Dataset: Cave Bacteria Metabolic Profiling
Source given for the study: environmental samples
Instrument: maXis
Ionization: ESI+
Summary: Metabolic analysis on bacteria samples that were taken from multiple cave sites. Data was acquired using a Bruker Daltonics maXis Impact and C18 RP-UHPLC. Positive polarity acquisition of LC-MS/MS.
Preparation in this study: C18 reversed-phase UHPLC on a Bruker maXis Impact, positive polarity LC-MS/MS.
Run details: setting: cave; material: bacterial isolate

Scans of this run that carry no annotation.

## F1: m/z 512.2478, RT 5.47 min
84.0793 9
110.0680 12
153.1189 8
167.0589 10
178.0237 7
191.1163 8
195.0855 7
212.0854 15
218.1309 11
224.0823 11
225.0725 7
226.1563 8
229.0682 8
235.1033 8
239.0391 8
266.1270 14
267.1115 8
268.1716 8
280.1426 100
281.1444 19
283.1367 9
285.0807 9
285.1236 8
292.0967 8
301.0425 8
308.1391 37
309.1494 9
319.0539 13

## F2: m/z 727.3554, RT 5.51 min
84.0775 13
116.0704 13
121.0808 11
155.1499 11
173.0883 14
183.1493 39
211.1421 68
212.1446 21
229.1526 18
267.1115 13
279.0377 16
306.9570 12
308.0934 23
326.2080 16
327.2108 10
332.8988 11
353.1783 11
374.1566 100
375.1649 14
402.1573 35
403.1578 15
448.7952 13
499.2167 21
521.6692 12
556.1812 12
590.9671 12
631.4897 11
645.1041 11

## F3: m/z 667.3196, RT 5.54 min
84.0793 5
86.0943 5
114.0384 4
120.0811 4
125.0299 4
129.0694 4
143.1171 4
176.8639 4
185.0683 4
185.0905 6
197.1286 4
203.1462 4
213.0621 9
243.1904 5
245.1297 4
264.1122 91
265.1154 20
266.1325 7
292.1066 100
293.1077 20
317.0616 4
387.4146 4
446.2259 4
534.1094 4
602.0214 4
622.0231 24
623.0237 6
647.3221 4

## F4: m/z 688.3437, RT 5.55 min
114.0914 5
116.0734 13
183.1497 72
184.1510 10
211.1432 62
212.1506 5
229.1544 11
250.0598 16
267.1160 5
268.0708 27
269.0753 8
306.2539 5
326.2046 34
327.2155 7
335.1487 100
336.1544 15
337.1536 5
361.1345 5
363.1427 53
363.1910 7
364.1497 8
460.1913 13
461.1992 5
468.2039 5
535.4103 5
540.0039 6
573.2858 9
602.0406 5

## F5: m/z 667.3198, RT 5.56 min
120.0768 3
157.0025 3
157.9803 3
158.0128 3
159.0063 3
163.1080 3
167.0603 5
173.0412 3
176.9406 4
193.0861 3
195.0528 3
213.0624 7
239.0916 3
264.1134 63
264.1707 3
265.1172 20
292.1072 100
292.1748 4
293.1109 27
295.1938 3
313.1802 3
319.6826 3
396.0895 3
400.6798 3
488.2142 3
602.0339 4
622.0217 9
623.0544 3

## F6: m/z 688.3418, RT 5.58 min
86.0959 5
116.0710 14
129.1065 7
169.1335 5
183.1499 56
184.1515 10
211.1440 65
212.1439 12
223.0819 4
229.1535 9
230.1618 5
250.0597 20
268.0721 24
269.0717 8
326.2072 38
327.2013 8
335.1496 100
336.1500 17
337.1555 5
363.1430 61
364.1498 14
365.1499 5
430.0045 5
460.1974 22
545.2929 6
573.2328 4
602.0699 5
668.0126 5

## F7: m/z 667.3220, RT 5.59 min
86.0980 12
112.9901 10
124.0804 11
133.0653 11
136.0814 12
142.1296 12
183.1469 15
185.0618 10
236.1129 11
263.1481 10
264.1111 84
265.1130 15
292.1076 100
293.1081 10
294.8822 13
350.1255 11
359.1842 10
377.0465 10
391.2032 10
435.1184 10
478.0170 13
481.2297 10
505.8330 12
545.0059 10
564.0798 10
622.0273 33
623.0360 17
624.0392 15

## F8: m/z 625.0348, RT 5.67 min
331.9511 2
393.9702 5
413.9746 2
415.9710 3
455.9876 3
475.9912 4
477.9882 6
540.0042 15
541.0062 4
558.0160 5
622.0279 100
623.0296 37

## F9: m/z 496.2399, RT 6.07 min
98.9825 7
117.0532 8
124.9388 17
124.9610 9
140.0688 7
142.9511 8
155.0089 10
167.9801 35
173.0256 7
181.1082 10
185.9907 17
194.9939 9
197.0254 8
197.9808 7
213.9472 7
214.9806 7
243.0325 9
244.1648 7
249.1834 8
311.2635 19
435.1879 100
435.3591 8
436.1923 13
437.1965 7
439.2581 7
445.5126 9
453.1937 12
496.2413 18

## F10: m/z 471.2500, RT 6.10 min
83.0925 5
95.0877 6
120.9645 11
123.1181 5
141.0015 4
145.9991 7
146.9834 5
152.0632 5
159.1116 5
176.9936 11
177.0967 4
195.0010 21
202.1079 5
211.1469 5
301.0239 5
311.2536 34
333.2348 5
335.0166 4
351.2527 6
363.1962 4
405.1607 6
413.2038 15
429.1645 5
431.2155 100
432.2157 16
447.1083 5
447.1771 11
448.1802 6

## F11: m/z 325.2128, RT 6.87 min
97.0770 9
133.0998 10
137.1036 17
138.1039 8
145.0666 9
145.1001 8
149.1020 12
153.0501 8
165.1248 10
170.9064 9
171.1143 9
183.0878 9
187.9556 9
209.1305 8
212.0963 8
223.1503 9
227.1709 7
233.1598 9
239.1098 8
267.1733 8
271.2140 8
277.2410 8
285.2680 8
286.1752 9
288.0040 8
291.1396 10
307.2636 12
325.2119 100

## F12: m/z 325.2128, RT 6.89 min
97.0379 8
103.0091 7
125.0544 8
133.0975 8
138.0876 10
151.0941 7
151.1430 9
159.1142 7
163.1132 7
163.1538 7
177.9840 10
184.1302 9
195.0745 8
201.1624 7
202.8009 8
204.1988 11
209.1251 8
211.0583 9
213.0701 7
231.1217 7
231.2123 11
246.2379 8
285.1036 8
285.2708 10
307.2184 7
308.2715 8
323.1931 10
325.2130 100
